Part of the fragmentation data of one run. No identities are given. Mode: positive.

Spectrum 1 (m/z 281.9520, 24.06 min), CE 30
strong (>30%): 104.992 147.820 186.179 191.808

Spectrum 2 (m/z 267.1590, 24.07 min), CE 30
strong (>30%): 192.548 102.070 59.926 57.085 51.463

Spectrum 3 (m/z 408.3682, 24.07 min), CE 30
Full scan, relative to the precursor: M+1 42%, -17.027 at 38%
strong (>30%): 175.855 182.986 148.034 251.904 271.150 100.137 259.296

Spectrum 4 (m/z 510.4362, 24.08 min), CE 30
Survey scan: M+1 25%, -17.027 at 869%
strong (>30%): 117.702 178.331 250.579 420.518 100.361 61.770 155.303 123.574 75.706 90.973 62.024 235.442 58.572 277.620 71.416 65.099 261.648 61.197

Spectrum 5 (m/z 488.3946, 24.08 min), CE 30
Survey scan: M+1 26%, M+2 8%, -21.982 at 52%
strong (>30%): 88.112 58.967 239.012 142.926 429.090

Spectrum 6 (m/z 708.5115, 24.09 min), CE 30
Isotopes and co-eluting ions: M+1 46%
strong (>30%): 551.329 607.392 495.267 658.237 445.927

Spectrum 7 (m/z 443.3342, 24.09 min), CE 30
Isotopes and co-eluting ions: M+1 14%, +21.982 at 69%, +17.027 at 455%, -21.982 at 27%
strong (>30%): 443.333
medium (5-30%): 352.335 337.998 314.180 142.979

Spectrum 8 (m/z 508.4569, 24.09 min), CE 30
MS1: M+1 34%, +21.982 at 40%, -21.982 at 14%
strong (>30%): 88.112 267.969 127.040 122.899 341.171 281.186

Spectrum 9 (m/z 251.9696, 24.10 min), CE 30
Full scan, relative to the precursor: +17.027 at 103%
strong (>30%): 102.128
medium (5-30%): 152.786 110.482 68.098 108.116 65.410

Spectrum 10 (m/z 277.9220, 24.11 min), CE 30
strong (>30%): 107.967 146.154
medium (5-30%): 116.513 132.138 158.536

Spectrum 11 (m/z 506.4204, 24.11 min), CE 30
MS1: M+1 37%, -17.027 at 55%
strong (>30%): 88.112 63.809 131.776 454.532

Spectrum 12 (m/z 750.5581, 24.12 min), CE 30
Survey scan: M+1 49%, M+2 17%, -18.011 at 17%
strong (>30%): 88.112

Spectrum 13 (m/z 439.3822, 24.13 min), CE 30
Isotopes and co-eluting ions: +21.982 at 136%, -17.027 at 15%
strong (>30%): 89.060 218.058 312.456 98.271 62.170

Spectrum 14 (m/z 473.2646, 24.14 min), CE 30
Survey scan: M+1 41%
strong (>30%): 59.060
medium (5-30%): 50.954 88.010 165.158 137.935 191.245

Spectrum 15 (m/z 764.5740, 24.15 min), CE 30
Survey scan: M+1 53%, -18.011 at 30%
strong (>30%): 102.128

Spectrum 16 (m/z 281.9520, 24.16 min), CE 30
strong (>30%): 104.992 221.350

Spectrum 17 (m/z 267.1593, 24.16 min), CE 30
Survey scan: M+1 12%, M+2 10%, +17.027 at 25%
strong (>30%): 234.875 262.403 227.575 132.474 177.485 75.796

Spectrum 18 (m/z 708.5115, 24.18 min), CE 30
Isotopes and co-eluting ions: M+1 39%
strong (>30%): 551.327 495.270 607.394 96.089

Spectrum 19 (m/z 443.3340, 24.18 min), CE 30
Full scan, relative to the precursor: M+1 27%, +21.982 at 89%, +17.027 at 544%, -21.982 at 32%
strong (>30%): 443.337
medium (5-30%): 63.547 356.126 434.411 51.147 97.636 397.606

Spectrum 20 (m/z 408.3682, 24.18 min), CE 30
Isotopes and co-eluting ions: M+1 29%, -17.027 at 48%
strong (>30%): 133.086 69.101 108.701 86.435 69.475

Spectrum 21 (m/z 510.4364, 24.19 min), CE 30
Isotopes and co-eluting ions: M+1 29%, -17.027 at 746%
strong (>30%): 89.059 220.349 55.395 227.397 381.361 98.573 188.807

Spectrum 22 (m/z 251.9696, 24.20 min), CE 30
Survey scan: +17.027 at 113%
strong (>30%): 102.128
medium (5-30%): 231.222 83.450 96.392

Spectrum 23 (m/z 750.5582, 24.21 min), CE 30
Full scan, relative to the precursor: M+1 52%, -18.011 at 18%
strong (>30%): 88.112

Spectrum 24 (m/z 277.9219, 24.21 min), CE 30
strong (>30%): 107.967
medium (5-30%): 146.154 132.139 61.269 156.396

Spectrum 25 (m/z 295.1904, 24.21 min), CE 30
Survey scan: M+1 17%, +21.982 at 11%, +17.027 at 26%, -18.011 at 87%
strong (>30%): 197.766 69.032 265.989 55.027

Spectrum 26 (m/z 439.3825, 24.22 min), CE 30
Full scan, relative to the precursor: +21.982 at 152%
strong (>30%): 185.147 410.872 256.761 56.903 204.922

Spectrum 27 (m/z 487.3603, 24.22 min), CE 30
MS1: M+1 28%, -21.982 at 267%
strong (>30%): 487.356
medium (5-30%): 128.010 272.083 225.776 347.736 351.191 317.760 333.368 247.766

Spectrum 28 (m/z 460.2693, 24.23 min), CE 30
strong (>30%): 383.315 159.065 119.086
medium (5-30%): 135.081 257.770

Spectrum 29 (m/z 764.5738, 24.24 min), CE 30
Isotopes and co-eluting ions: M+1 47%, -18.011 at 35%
strong (>30%): 102.128

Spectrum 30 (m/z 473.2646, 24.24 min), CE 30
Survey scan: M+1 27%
strong (>30%): 59.060
medium (5-30%): 124.297 362.862

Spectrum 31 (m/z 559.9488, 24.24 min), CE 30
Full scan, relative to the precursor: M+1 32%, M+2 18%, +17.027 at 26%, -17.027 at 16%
strong (>30%): 543.908 88.112 102.005 408.287 117.861 378.915

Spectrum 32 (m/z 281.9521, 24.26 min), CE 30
strong (>30%): 104.992 133.926 93.054 149.824

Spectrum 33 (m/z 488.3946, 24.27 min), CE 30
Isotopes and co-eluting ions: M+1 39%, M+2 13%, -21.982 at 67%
strong (>30%): 88.112 103.345 84.180 274.607

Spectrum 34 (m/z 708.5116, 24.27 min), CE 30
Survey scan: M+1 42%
strong (>30%): 495.267 607.393 551.328 663.466 250.142 118.102 209.827 97.954 161.105

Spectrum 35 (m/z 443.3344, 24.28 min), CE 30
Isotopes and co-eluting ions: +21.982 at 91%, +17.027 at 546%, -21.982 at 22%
strong (>30%): 443.337
medium (5-30%): 148.473 115.597 238.871 62.967

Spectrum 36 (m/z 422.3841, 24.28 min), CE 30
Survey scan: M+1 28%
strong (>30%): 243.436 134.303 51.300 205.115 78.485 129.127

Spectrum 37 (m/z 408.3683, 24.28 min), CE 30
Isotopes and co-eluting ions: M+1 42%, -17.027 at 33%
strong (>30%): 152.005 57.710 134.050 161.237 68.635 334.107

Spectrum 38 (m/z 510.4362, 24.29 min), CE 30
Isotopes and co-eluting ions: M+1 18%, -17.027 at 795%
strong (>30%): 384.184 125.023 198.974 111.099

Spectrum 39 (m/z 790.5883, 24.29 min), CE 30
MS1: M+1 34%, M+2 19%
strong (>30%): 133.086 89.060 143.436 386.706 162.664 130.453 203.587

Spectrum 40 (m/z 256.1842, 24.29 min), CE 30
strong (>30%): 194.010 256.185 231.164 164.131 76.051 97.063 214.165

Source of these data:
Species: Caenorhabditis elegans
Acquired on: Thermo Orbitrap ID-X Tribrid
Sample: method: positive mode lipidomics, C18; genotype: osm-8(dr170) mutant; time: day 1 adult; material: whole worms (day 1 adults); medium: NGM plates with OP50, 51 mM NaCl; chromatography: Reversed phase; Thermo Accucore Vanquish C18+ UHPLC (100 x 2.1mm, 1.5um)
Data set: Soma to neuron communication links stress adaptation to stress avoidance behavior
